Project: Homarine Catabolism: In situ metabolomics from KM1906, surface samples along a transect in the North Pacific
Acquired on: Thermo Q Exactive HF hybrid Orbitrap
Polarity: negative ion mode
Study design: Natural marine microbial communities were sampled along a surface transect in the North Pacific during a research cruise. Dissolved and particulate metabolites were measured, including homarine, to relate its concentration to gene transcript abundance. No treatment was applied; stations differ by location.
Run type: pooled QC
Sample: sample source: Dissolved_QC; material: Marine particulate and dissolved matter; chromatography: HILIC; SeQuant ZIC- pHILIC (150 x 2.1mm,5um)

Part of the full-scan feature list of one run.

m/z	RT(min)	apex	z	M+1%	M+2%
104.024	20.95	1.0e5	-	-	-
243.100	20.95	1.0e5	-	-	-
172.051	20.95	9.8e4	-	-	-
149.035	20.95	9.3e4	-	-	-
158.046	20.95	9.1e4	-	-	-
135.067	20.95	8.6e4	-	-	-
200.094	20.95	8.3e4	-	-	-
204.089	20.95	8.1e4	-	-	-
117.045	20.95	8.0e4	-	-	-
180.077	20.95	7.9e4	-	-	-
151.062	20.95	7.8e4	-	-	-
123.030	20.95	7.7e4	-	-	-
211.912	20.95	7.7e4	-	-	-
176.082	20.95	7.6e4	-	-	-
218.068	20.95	7.4e4	-	-	-
76.003	20.95	7.4e4	-	-	-
199.062	20.95	7.1e4	-	-	-
226.073	20.95	7.1e4	-	-	-
188.094	20.95	7.0e4	-	-	-
219.088	20.95	7.0e4	-	-	-
126.030	20.95	6.2e4	-	-	-
94.040	20.95	5.6e4	-	-	-
195.939	20.95	5.6e4	-	-	-
182.057	20.95	5.6e4	-	-	-
159.030	20.95	5.4e4	-	-	-
93.045	20.95	4.9e4	-	-	-
148.062	20.95	4.2e4	-	-	-
189.041	20.95	4.1e4	-	-	-
357.884	20.96	5.0e4	-	-	-
107.037	20.98	6.3e4	-	-	-
61.036	20.98	5.5e4	-	-	-
287.953	20.98	4.7e4	-	-	-
74.993	20.99	4.9e4	-	-	-
224.930	20.99	4.6e4	-	-	-
156.908	21.03	1.2e5	-	-	-
259.921	21.03	7.0e4	-	-	-
237.124	21.03	5.6e4	-	-	-
148.112	21.03	5.2e4	-	-	-
536.817	21.03	4.7e4	-	-	-
256.915	21.03	4.2e4	-	-	-
280.903	21.06	5.9e4	-	-	-
286.912	21.06	5.6e4	-	-	-
378.855	21.06	5.4e4	-	-	-
169.051	21.06	5.3e4	-	-	-
79.029	21.09	5.9e4	-	-	-
113.060	21.09	4.0e4	-	-	-
257.925	21.10	8.1e4	-	-	-
125.899	21.10	4.1e4	-	-	-
366.927	21.14	6.9e4	-	-	-
129.091	21.15	2.2e5	-	-	-
359.880	21.15	5.9e4	-	-	-
238.870	21.15	5.2e4	-	-	-
88.003	21.15	4.2e4	-	-	-
414.846	21.17	7.0e4	-	-	-
141.001	21.18	1.9e5	-	-	-
92.032	21.18	8.7e4	-	-	-
146.054	21.18	7.1e4	-	-	-
180.077	21.18	6.4e4	-	-	-
259.921	21.18	5.5e4	-	-	-
115.014	21.18	5.5e4	-	-	-
115.050	21.18	4.0e4	-	-	-
155.045	21.20	4.8e4	-	-	-
206.163	21.21	5.8e4	-	-	-
143.035	21.21	4.5e4	-	-	-
74.993	21.21	4.2e4	-	-	-
174.078	21.23	8.2e4	-	-	-
135.019	21.23	8.1e4	-	-	-
230.105	21.23	7.4e4	-	-	-
255.100	21.23	6.7e4	-	-	-
158.072	21.23	6.4e4	-	-	-
232.084	21.23	6.2e4	-	-	-
156.041	21.23	5.4e4	-	-	-
141.030	21.23	4.6e4	-	-	-
107.037	21.24	7.2e4	-	-	-
171.102	21.24	6.1e4	-	-	-
149.054	21.24	6.0e4	-	-	-
212.017	21.26	7.4e4	-	-	-
135.067	21.28	6.1e4	-	-	-
226.875	21.28	6.1e4	-	-	-
158.016	21.28	4.7e4	-	-	-
244.084	21.28	4.5e4	-	-	-
168.041	21.29	6.6e4	-	-	-
148.112	21.29	5.7e4	-	-	-
340.931	21.31	7.4e4	-	-	-
126.030	21.31	4.6e4	-	-	-
212.132	21.32	7.7e4	-	-	-
118.008	21.32	4.7e4	-	-	-
172.007	21.32	4.6e4	-	-	-
227.277	21.34	9.2e4	-	-	-
199.062	21.34	7.1e4	-	-	-
162.030	21.35	5.5e4	-	-	-
176.082	21.37	8.8e4	-	-	-
217.073	21.37	6.7e4	-	-	-
94.040	21.37	6.1e4	-	-	-
123.030	21.37	5.2e4	-	-	-
257.925	21.40	5.7e4	-	-	-
287.954	21.40	4.0e4	-	-	-
498.831	21.41	6.0e4	-	-	-
112.998	21.41	5.0e4	-	-	-
283.638	21.41	4.8e4	-	-	-
159.011	21.41	4.2e4	-	-	-
283.630	21.41	4.1e4	-	-	-
61.017	21.43	1.8e5	-	-	-
87.019	21.43	6.3e4	-	-	-
117.045	21.43	5.8e4	-	-	-
132.029	21.43	5.1e4	-	-	-
274.881	21.43	5.1e4	-	-	-
122.024	21.43	4.5e4	-	-	-
249.977	21.43	4.5e4	-	-	-
151.039	21.43	4.2e4	-	-	-
172.970	21.45	8.2e4	-	-	-
206.163	21.45	5.9e4	-	-	-
128.034	21.45	5.8e4	-	-	-
142.040	21.46	6.2e4	-	-	-
294.889	21.46	5.5e4	-	-	-
157.086	21.46	4.9e4	-	-	-
149.054	21.46	4.6e4	-	-	-
88.003	21.46	4.5e4	-	-	-
215.083	21.46	4.4e4	-	-	-
189.041	21.46	4.3e4	-	-	-
180.077	21.48	9.1e4	-	-	-
141.030	21.48	8.6e4	-	-	-
212.017	21.48	8.1e4	-	-	-
176.057	21.48	6.9e4	-	-	-
218.068	21.48	6.2e4	-	-	-
222.927	21.48	6.2e4	-	-	-
199.073	21.48	5.8e4	-	-	-
357.885	21.48	5.5e4	-	-	-
176.929	21.48	5.3e4	-	-	-
172.051	21.48	5.2e4	-	-	-
219.088	21.49	6.8e4	-	-	-
254.907	21.49	5.5e4	-	-	-
244.084	21.49	4.9e4	-	-	-
286.912	21.49	4.0e4	-	-	-
230.105	21.51	6.0e4	-	-	-
200.057	21.52	8.0e4	-	-	-
227.280	21.52	5.6e4	-	-	-
116.959	21.52	4.8e4	-	-	-
238.870	21.52	4.0e4	-	-	-
158.035	21.54	8.2e4	-	-	-
167.057	21.54	7.8e4	-	-	-
126.030	21.54	7.4e4	-	-	-
196.062	21.54	6.8e4	-	-	-
79.029	21.54	6.2e4	-	-	-
220.936	21.54	5.8e4	-	-	-
168.041	21.54	5.7e4	-	-	-
76.987	21.54	5.6e4	-	-	-
190.062	21.54	5.5e4	-	-	-
217.073	21.54	5.3e4	-	-	-
220.084	21.54	5.1e4	-	-	-
136.936	21.56	4.8e4	-	-	-
127.075	21.56	4.5e4	-	-	-
242.176	21.57	4.6e4	-	-	-
94.962	21.57	4.4e4	-	-	-
297.918	21.59	6.0e4	-	-	-
157.086	21.59	4.4e4	-	-	-
212.130	21.60	6.7e4	-	-	-
235.121	21.60	4.6e4	-	-	-
158.016	21.62	4.7e4	-	-	-
123.504	21.62	4.3e4	-	-	-
120.971	21.63	5.9e4	-	-	-
74.992	21.63	5.6e4	-	-	-
408.900	21.63	4.7e4	-	-	-
213.186	21.63	4.7e4	-	-	-
293.177	21.63	4.6e4	-	-	-
112.003	21.63	4.3e4	-	-	-
210.972	21.65	7.6e4	-	-	-
287.954	21.65	4.4e4	-	-	-
168.077	21.67	6.8e4	-	-	-
92.032	21.67	6.8e4	-	-	-
171.102	21.67	6.2e4	-	-	-
418.847	21.67	4.8e4	-	-	-
189.041	21.67	4.5e4	-	-	-
141.000	21.68	1.5e5	-	-	-
227.202	21.68	6.7e4	-	-	-
204.913	21.68	5.9e4	-	-	-
149.035	21.68	5.4e4	-	-	-
151.070	21.70	5.0e4	-	-	-
210.932	21.71	5.3e4	-	-	-
196.936	21.71	5.2e4	-	-	-
112.998	21.71	4.7e4	-	-	-
118.941	21.71	4.7e4	-	-	-
172.970	21.73	1.1e5	-	-	-
103.039	21.73	1.1e5	-	-	-
322.886	21.73	5.6e4	-	-	-
259.922	21.73	3.9e4	-	-	-
158.035	21.74	7.3e4	-	-	-
217.073	21.74	5.6e4	-	-	-
280.903	21.76	6.3e4	-	-	-
328.877	21.76	4.3e4	-	-	-
243.100	21.79	6.2e4	-	-	-
158.126	21.82	6.9e4	-	-	-
74.993	21.82	4.7e4	-	-	-
61.017	21.84	1.4e5	-	-	-
144.975	21.84	1.1e5	-	-	-
293.176	21.85	4.3e4	-	-	-
136.936	21.85	4.0e4	-	-	-
396.970	21.85	3.9e4	-	-	-
222.927	21.87	7.2e4	-	-	-
102.055	21.88	5.2e4	-	-	-
125.899	21.88	4.3e4	-	-	-
286.912	21.88	3.9e4	-	-	-
227.278	21.90	7.6e4	-	-	-
274.881	21.90	5.5e4	-	-	-
84.044	21.90	5.4e4	-	-	-
88.003	21.90	5.3e4	-	-	-
148.112	21.90	4.9e4	-	-	-
220.936	21.90	4.5e4	-	-	-
159.011	21.91	5.8e4	-	-	-
112.998	21.91	4.6e4	-	-	-
